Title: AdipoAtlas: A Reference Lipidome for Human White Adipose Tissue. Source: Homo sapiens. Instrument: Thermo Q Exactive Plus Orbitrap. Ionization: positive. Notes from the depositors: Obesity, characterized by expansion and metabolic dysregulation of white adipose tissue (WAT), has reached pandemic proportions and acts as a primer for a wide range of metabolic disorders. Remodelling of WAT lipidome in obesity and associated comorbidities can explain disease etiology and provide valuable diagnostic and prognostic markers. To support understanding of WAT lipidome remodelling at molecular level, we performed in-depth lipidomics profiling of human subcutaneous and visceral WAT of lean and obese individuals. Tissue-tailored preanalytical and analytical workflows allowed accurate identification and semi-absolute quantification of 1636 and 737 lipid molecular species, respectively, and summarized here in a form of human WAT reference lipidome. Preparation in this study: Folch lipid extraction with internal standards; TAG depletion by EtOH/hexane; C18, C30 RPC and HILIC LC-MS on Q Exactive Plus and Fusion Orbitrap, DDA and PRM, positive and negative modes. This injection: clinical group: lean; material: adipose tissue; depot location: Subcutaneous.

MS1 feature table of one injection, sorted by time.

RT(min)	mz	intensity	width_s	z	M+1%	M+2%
25.11	159.011	2.2e6	11	-	-	-
25.12	214.095	2.4e6	33	1	9	-
25.13	158.027	2.8e7	4	-	-	-
25.13	215.089	2.3e6	4	-	-	-
25.14	912.749	3.3e6	38	-	-	-
25.14	214.084	2.5e6	8	-	-	-
25.15	141.000	8.2e6	3	-	-	-
25.18	144.982	1.0e7	3	-	-	-
25.18	141.000	8.3e6	8	-	-	-
25.18	159.030	1.9e6	33	-	-	-
25.19	146.980	4.9e6	3	-	-	-
25.21	226.951	2.5e6	12	-	-	-
25.22	911.746	5.0e6	39	-	-	-
25.23	146.980	4.5e6	3	-	-	-
25.23	226.951	2.8e6	2	-	-	-
25.23	212.074	2.1e6	38	-	-	-
25.24	158.027	2.6e7	3	-	-	-
25.28	146.980	5.0e6	4	-	-	-
25.28	158.027	2.7e7	2	-	-	-
25.29	214.084	2.8e6	17	-	-	-
25.32	226.951	2.9e6	5	1	6	-
25.34	177.055	2.0e6	64	-	-	-
25.35	158.027	2.6e7	5	1	7	-
25.38	146.980	5.4e6	6	-	-	-
25.38	226.951	3.1e6	9	-	-	-
25.38	159.011	2.3e6	6	-	-	-
25.39	144.982	1.1e7	15	-	-	-
25.41	158.027	2.7e7	9	-	-	-
25.41	141.000	8.5e6	13	-	-	-
25.43	921.788	3.6e6	51	1	68	25
25.46	144.982	1.2e7	6	-	-	-
25.47	146.980	5.1e6	5	-	-	-
25.47	103.956	3.1e6	21	-	-	-
25.47	214.084	2.5e6	18	-	-	-
25.47	937.762	2.2e6	47	-	-	-
25.48	159.011	2.3e6	11	1	9	-
25.48	949.762	2.0e6	66	1	58	-
25.55	158.027	2.6e7	3	-	-	-
25.59	954.848	1.0e7	15	1	64	23
25.59	141.000	8.3e6	6	-	-	-
25.59	975.777	3.1e6	18	1	66	26
25.59	214.095	2.3e6	12	1	10	-
25.59	212.074	2.3e6	48	-	-	-
25.59	118.087	1.9e6	65	-	-	-
25.60	852.801	3.0e6	14	1	61	-
25.61	959.803	4.4e6	17	1	69	23
25.63	141.000	8.2e6	7	-	-	-
25.64	146.980	5.3e6	10	-	-	-
25.66	159.011	2.0e6	11	-	-	-
25.67	103.132	8.5e6	4	-	-	-
25.67	226.951	3.3e6	18	-	-	-
25.71	144.982	1.1e7	13	-	-	-
25.71	146.980	5.2e6	4	-	-	-
25.73	199.189	2.2e6	88	-	-	-
25.74	100.076	4.5e6	44	-	-	-
25.74	214.084	2.5e6	11	-	-	-
25.76	146.980	5.2e6	3	-	-	-
25.79	198.185	1.5e7	140	-	-	-
25.81	103.956	3.2e6	4	-	-	-
25.81	214.084	2.9e6	11	-	-	-
25.82	226.951	3.3e6	8	1	5	-
25.83	149.023	3.3e6	80	-	-	-
25.83	159.011	2.0e6	25	-	-	-
25.86	158.027	2.9e7	6	-	-	-
25.86	141.000	8.7e6	8	-	-	-
25.86	236.072	3.1e6	51	1	13	-
25.86	103.956	3.0e6	4	-	-	-
25.89	144.982	1.1e7	11	-	-	-
25.90	146.980	5.5e6	8	-	-	-
25.90	149.023	3.1e6	6	-	-	-
25.90	103.956	2.8e6	2	-	-	-
25.93	103.956	2.7e6	4	-	-	-
25.94	215.089	2.7e6	52	-	-	-
25.94	100.535	2.1e6	3	-	-	-
25.95	158.027	2.6e7	7	-	-	-
25.95	214.095	2.1e6	19	-	-	-
25.96	141.000	8.4e6	10	-	-	-
25.96	214.085	2.5e6	18	-	-	-
25.99	103.132	8.0e6	2	-	-	-
26.00	103.956	2.6e6	3	-	-	-
26.02	857.757	2.7e6	13	-	-	-
26.03	100.535	9.5e6	11	-	-	-
26.04	103.956	2.4e6	16	-	-	-
26.05	158.027	2.5e7	3	-	-	-
26.06	103.426	4.2e6	4	-	-	-
26.06	103.538	2.7e6	4	-	-	-
26.07	100.535	5.8e6	3	-	-	-
26.07	214.095	2.0e6	11	-	-	-
26.10	899.746	3.5e6	31	1	73	-
26.11	852.801	8.3e7	13	1	58	17
26.11	884.776	6.9e6	39	-	-	-
26.11	103.538	3.8e6	4	-	-	-
26.11	100.759	2.8e6	8	-	-	-
26.12	878.861	2.3e6	6	-	-	-
26.15	100.536	2.0e7	7	-	-	-
26.15	883.772	1.2e7	38	-	-	-
26.15	103.538	4.5e6	13	-	-	-
26.16	158.027	2.0e7	6	-	-	-
26.16	103.425	2.4e6	10	-	-	-
26.16	214.084	2.0e6	16	-	-	-
26.17	103.426	6.7e6	12	-	-	-
26.17	100.758	4.4e6	3	-	-	-
26.18	577.519	2.8e6	18	1	42	-
26.18	885.778	2.5e6	19	-	-	-
26.18	904.878	2.3e6	10	-	-	-
26.18	881.827	2.1e7	18	1	18	-
26.18	579.535	2.2e6	15	1	44	-
26.19	158.027	2.2e7	8	-	-	-
26.22	100.758	5.8e6	4	-	-	-
26.24	904.879	3.6e6	6	1	56	-
26.24	878.862	2.4e6	5	1	73	-
26.25	100.536	3.0e7	6	-	-	-
26.25	100.647	1.9e7	10	-	-	-
26.25	605.550	4.6e6	21	-	-	-
26.26	904.785	3.5e6	19	1	66	-
26.26	904.795	2.4e6	12	-	-	-
26.28	100.076	3.7e6	5	-	-	-
26.30	102.128	6.2e7	3	-	-	-
26.30	606.554	1.9e6	21	-	-	-
26.30	100.536	3.3e7	13	-	-	-
26.30	100.647	2.0e7	4	-	-	-
26.30	909.788	1.7e7	68	-	-	-
26.30	100.646	8.1e6	7	-	-	-
26.30	100.759	6.7e6	16	-	-	-
26.32	908.845	6.5e6	21	1	23	-
26.33	100.647	1.9e7	13	-	-	-
26.34	215.089	2.0e6	5	-	-	-
26.36	158.027	2.1e7	4	1	8	-
26.37	100.076	3.7e6	3	-	-	-
26.37	141.000	7.0e6	16	-	-	-
26.39	102.128	8.3e7	2	-	-	-
26.39	100.076	4.0e6	2	-	-	-
26.40	158.027	2.3e7	4	-	-	-
26.41	910.791	1.1e7	67	-	-	-
26.41	144.982	7.9e6	13	-	-	-
26.43	102.128	9.3e7	6	-	-	-
26.43	215.089	2.2e6	3	-	-	-
26.44	146.980	4.0e6	4	-	-	-
26.49	100.076	4.1e6	11	-	-	-
26.49	911.794	3.8e6	66	-	-	-
26.50	100.536	1.7e7	10	-	-	-
26.51	214.084	2.3e6	20	-	-	-
26.51	215.089	2.2e6	6	-	-	-
26.52	103.956	2.3e6	16	-	-	-
26.53	102.128	9.8e7	8	-	-	-
26.53	834.791	5.6e6	16	1	61	23
26.53	146.980	3.9e6	4	-	-	-
26.54	144.982	8.9e6	8	-	-	-
26.54	860.806	8.1e6	16	1	66	21
26.55	141.000	7.8e6	5	-	-	-
26.55	603.535	2.2e6	29	-	-	-
26.56	102.128	9.8e7	2	1	7	-
26.56	146.980	4.5e6	4	-	-	-
26.57	100.536	1.2e7	2	-	-	-
26.58	384.347	3.0e6	1475	-	-	-
26.59	141.000	8.0e6	7	-	-	-
26.60	158.027	2.7e7	11	-	-	-
26.61	102.128	9.9e7	3	-	-	-
26.62	926.765	4.2e6	63	-	-	-
26.64	103.956	2.7e6	4	-	-	-
26.67	102.128	1.1e8	5	-	-	-
26.67	144.982	1.0e7	8	-	-	-
26.69	146.980	5.0e6	5	-	-	-
26.69	214.084	2.3e6	9	-	-	-
26.71	226.952	2.0e6	16	-	-	-
26.72	158.027	2.5e7	3	1	7	-
26.72	215.089	2.3e6	13	-	-	-
26.73	925.762	6.3e6	63	-	-	-
26.74	146.980	4.8e6	2	-	-	-
26.75	957.867	7.3e6	24	-	-	-
26.75	100.076	4.5e6	12	-	-	-
26.75	103.956	2.8e6	5	-	-	-
26.76	158.027	2.5e7	3	-	-	-
26.77	146.980	4.7e6	2	-	-	-
26.77	215.089	2.3e6	5	-	-	-
26.78	956.864	1.1e7	22	-	-	-
26.78	141.000	8.0e6	7	-	-	-
26.79	958.870	2.8e6	22	-	-	-
26.81	103.956	3.2e6	5	-	-	-
26.82	144.982	1.1e7	12	-	-	-
26.83	159.011	2.1e6	24	-	-	-
26.84	226.952	2.4e6	11	-	-	-
26.86	158.027	2.7e7	6	-	-	-
26.87	215.089	2.4e6	8	-	-	-
26.87	214.084	2.3e6	9	-	-	-
26.88	866.817	6.0e6	18	1	59	-
26.88	141.000	7.8e6	6	-	-	-
26.88	214.095	2.0e6	45	-	-	-
26.92	141.000	8.0e6	5	-	-	-
26.94	158.027	2.7e7	5	-	-	-
26.94	103.956	3.0e6	9	-	-	-
26.94	214.084	2.4e6	9	-	-	-
26.94	199.189	2.0e6	11	1	8	-
26.95	892.833	1.4e7	18	1	66	21
26.95	226.952	2.5e6	2	-	-	-
26.98	146.980	5.5e6	16	-	-	-
26.99	919.852	3.3e6	27	1	30	-
26.99	890.817	2.1e6	15	-	-	-
27.00	214.085	2.7e6	7	-	-	-
27.02	158.027	2.7e7	8	1	7	5
27.02	141.000	8.0e6	4	-	-	-
27.06	141.000	8.1e6	9	-	-	-
27.06	226.952	2.6e6	7	-	-	-
27.07	935.804	6.8e6	41	1	61	24
27.07	951.778	4.0e6	40	1	61	24
27.09	145.017	2.0e6	64	-	-	-
27.11	144.982	1.3e7	7	-	-	-
27.11	146.980	5.6e6	7	-	-	-
27.11	226.952	2.8e6	2	-	-	-
27.14	158.027	2.7e7	5	-	-	-
27.14	125.986	1.9e6	64	-	-	-
27.15	159.011	2.0e6	3	-	-	-
27.19	226.952	2.8e6	2	-	-	-
27.20	214.095	2.2e6	8	-	-	-
27.21	146.980	5.7e6	5	-	-	-
27.22	144.982	1.3e7	12	-	-	-
27.22	103.956	3.6e6	38	-	-	-
27.22	226.952	2.9e6	3	-	-	-
27.23	100.076	4.4e6	23	-	-	-
27.26	141.000	8.5e6	5	-	-	-
27.26	177.055	1.9e6	60	-	-	-
27.26	158.027	2.8e7	6	-	-	-
27.27	214.095	2.2e6	6	1	12	-
27.28	214.085	2.4e6	15	-	-	-
27.33	214.084	2.8e6	3	-	-	-
27.33	158.027	2.7e7	2	-	-	-
27.33	226.952	3.2e6	6	-	-	-
27.37	158.027	2.7e7	8	-	-	-
27.37	141.000	8.5e6	10	-	-	-
27.37	226.952	3.1e6	3	-	-	-
27.37	214.085	2.5e6	7	-	-	-
27.39	199.189	2.2e6	66	-	-	-
27.39	125.986	2.0e6	7	-	-	-
27.39	146.980	6.0e6	8	-	-	-
27.41	144.982	1.3e7	6	-	-	-
27.42	214.085	2.4e6	7	-	-	-
27.42	841.762	1.9e6	23	1	57	-
27.43	862.822	2.6e6	31	-	-	-
27.44	100.076	4.1e6	8	-	-	-
27.44	226.952	3.1e6	9	-	-	-
27.45	836.806	2.4e6	27	1	67	19
27.46	214.095	2.1e6	9	-	-	-
27.48	145.017	2.2e6	6	-	-	-
27.49	103.132	9.7e6	103	-	-	-
27.51	158.027	2.7e7	7	-	-	-
27.51	141.000	8.4e6	7	-	-	-
27.51	146.980	5.9e6	3	-	-	-
27.52	214.084	2.4e6	8	-	-	-
27.54	144.982	1.3e7	8	-	-	-
27.54	146.980	6.0e6	12	-	-	-
27.57	159.011	2.0e6	6	-	-	-
27.58	866.817	2.7e6	18	1	59	-
27.60	214.084	2.7e6	7	-	-	-
27.61	226.951	3.0e6	3	-	-	-
27.62	144.982	1.3e7	2	-	-	-
27.63	158.027	2.8e7	7	-	-	-
27.64	892.833	1.3e7	18	1	62	22
27.65	913.762	3.5e6	23	1	59	-
27.65	944.864	1.9e6	25	1	70	25
27.65	897.788	5.5e6	25	-	-	-
27.68	226.952	3.0e6	7	-	-	-
27.69	898.791	3.2e6	24	1	35	-
27.70	918.848	1.1e7	23	1	64	22
27.70	159.011	2.0e6	12	-	-	-
27.71	141.000	8.2e6	9	-	-	-
27.72	159.030	2.0e6	26	-	-	-
27.73	923.804	5.0e6	33	-	-	-
27.74	146.980	5.9e6	5	-	-	-
27.74	939.778	3.2e6	36	-	-	-
27.75	214.095	2.2e6	23	-	-	-
27.75	118.087	2.0e6	99	-	-	-
27.76	100.076	4.5e6	71	-	-	-
27.77	924.807	3.0e6	31	1	37	-
27.77	214.084	2.7e6	12	-	-	-
27.77	940.781	1.9e6	38	-	-	-
27.79	141.000	8.3e6	5	-	-	-
27.82	158.027	2.9e7	5	-	-	-
27.83	145.017	2.0e6	18	-	-	-
27.84	146.980	5.8e6	6	-	-	-
27.84	226.952	3.3e6	3	-	-	-
27.88	159.011	2.4e6	10	-	-	-
27.90	214.084	2.5e6	14	-	-	-
27.93	158.027	2.9e7	7	-	-	-
27.93	144.982	1.3e7	11	-	-	-
27.94	146.980	5.8e6	4	-	-	-
27.95	141.001	8.3e6	4	-	-	-
27.97	226.952	3.5e6	6	-	-	-
27.97	103.956	3.4e6	38	-	-	-
28.00	212.074	2.2e6	103	-	-	-
28.02	214.095	2.4e6	7	-	-	-
28.04	226.952	3.6e6	3	-	-	-
28.05	146.980	5.5e6	4	-	-	-
28.07	214.085	2.7e6	9	-	-	-
28.08	158.027	2.9e7	6	-	-	-
28.09	144.982	1.2e7	6	-	-	-
28.09	214.095	2.1e6	7	-	-	-
28.11	214.084	2.7e6	14	-	-	-
28.16	146.980	5.4e6	5	-	-	-
28.16	159.011	2.3e6	10	-	-	-
28.17	141.000	8.6e6	7	-	-	-
28.18	406.329	2.5e6	87	-	-	-
28.22	158.027	2.8e7	6	-	-	-
28.22	217.089	2.1e6	201	1	7	-
28.24	144.982	1.1e7	16	-	-	-
28.24	141.000	8.7e6	4	-	-	-
28.26	226.952	4.1e6	5	-	-	-
28.27	214.095	2.2e6	15	1	4	-
28.28	146.980	5.1e6	8	-	-	-
28.30	215.089	2.7e6	103	-	-	-
28.31	159.030	2.1e6	26	-	-	-
28.32	146.980	5.3e6	3	-	-	-
28.32	214.095	2.4e6	34	-	-	-
28.35	226.952	3.9e6	5	-	-	-
28.36	214.084	2.4e6	13	-	-	-
28.37	236.072	4.3e6	62	-	-	-
28.40	159.011	2.0e6	11	-	-	-
28.41	177.055	2.2e6	148	-	-	-
28.43	141.000	9.0e6	7	-	-	-
28.44	338.342	6.1e6	1332	-	-	-
28.46	214.084	2.7e6	9	-	-	-
28.47	226.952	4.3e6	8	-	-	-
28.48	149.023	3.4e6	119	-	-	-
28.51	158.027	2.9e7	8	-	-	-
28.52	141.000	8.6e6	4	-	-	-
28.54	144.982	9.1e6	5	-	-	-
28.54	159.011	2.1e6	7	-	-	-
28.55	102.128	1.1e8	3	-	-	-
28.56	141.000	8.5e6	3	-	-	-
28.56	226.952	3.5e6	3	-	-	-
28.58	102.128	1.1e8	5	-	-	-
28.58	103.956	2.3e6	4	-	-	-
28.60	953.793	5.1e6	12	1	64	-
28.60	103.761	2.0e6	4	-	-	-
28.61	937.819	1.2e7	30	1	63	22
28.61	979.809	2.1e6	10	1	63	26
28.62	102.128	1.0e8	3	-	-	-
28.62	214.084	2.8e6	15	-	-	-
28.63	963.835	4.7e6	11	1	62	-
28.64	100.759	2.4e6	4	-	-	-
28.65	102.128	9.8e7	3	1	6	-
28.67	958.879	3.6e7	13	1	70	25
28.67	100.870	3.4e6	10	-	-	-
28.67	103.956	2.2e6	5	-	-	-
28.68	158.027	2.7e7	6	1	7	-
28.68	100.759	6.5e6	4	-	-	-
28.68	100.759	2.5e6	2	-	-	-
28.69	102.128	9.6e7	3	-	-	-
28.70	146.980	3.5e6	4	-	-	-
28.70	103.762	3.1e6	9	-	-	-
28.71	100.760	9.7e6	3	-	-	-
28.72	880.833	4.8e7	11	1	61	20
28.72	103.650	4.7e6	19	-	-	-
28.72	885.788	3.0e6	21	1	60	-
28.73	909.858	1.0e7	11	1	20	-
28.75	100.982	2.1e6	4	-	-	-
28.76	911.804	1.5e7	22	1	61	19
28.76	100.871	6.7e6	10	-	-	-
28.77	103.650	4.5e6	2	-	-	-
28.78	146.980	3.5e6	5	-	-	-
28.79	100.760	1.0e7	7	-	-	-
28.80	932.864	1.0e8	19	1	67	22
28.80	103.762	3.2e6	9	-	-	-
28.80	214.085	2.2e6	13	-	-	-
28.80	103.956	2.1e6	8	-	-	-
28.81	927.778	5.7e6	25	1	58	22
28.82	100.076	4.0e6	11	-	-	-
28.83	158.027	2.6e7	6	-	-	-
28.83	141.000	8.1e6	7	-	-	-
28.84	146.980	3.5e6	2	-	-	-
28.85	100.760	6.9e6	7	-	-	-
28.86	102.128	9.7e7	4	-	-	-
28.87	102.128	9.9e7	2	-	-	-
28.88	146.980	4.1e6	5	-	-	-
28.90	158.027	2.6e7	3	-	-	-
28.91	149.023	2.9e6	7	-	-	-
28.92	214.084	2.7e6	12	-	-	-
28.92	102.128	1.0e8	2	-	-	-
28.96	102.128	1.1e8	3	1	0	-
28.96	158.027	2.8e7	11	-	-	-
28.96	141.000	8.7e6	7	-	-	-
28.96	226.952	3.3e6	11	-	-	-
28.99	862.822	2.4e6	11	1	57	19
28.99	144.982	8.9e6	18	-	-	-
28.99	888.838	2.0e6	13	1	69	-
29.00	100.076	4.5e6	9	-	-	-
29.01	102.128	1.1e8	4	1	0	-
29.03	141.000	8.3e6	5	-	-	-
29.04	146.980	4.6e6	8	-	-	-
29.05	226.952	3.9e6	6	-	-	-
29.05	984.895	3.7e6	15	-	-	-
29.07	146.980	4.5e6	3	-	-	-
29.08	985.899	2.8e6	12	1	37	-
29.09	103.956	2.6e6	16	-	-	-
29.09	548.504	2.1e6	1278	-	-	-
29.11	214.084	2.5e6	21	-	-	-
29.11	226.952	4.3e6	3	-	-	-
29.12	146.980	4.8e6	4	-	-	-
29.14	226.952	4.1e6	3	-	-	-
29.17	141.001	8.6e6	4	-	-	-
29.18	149.023	3.5e6	25	-	-	-
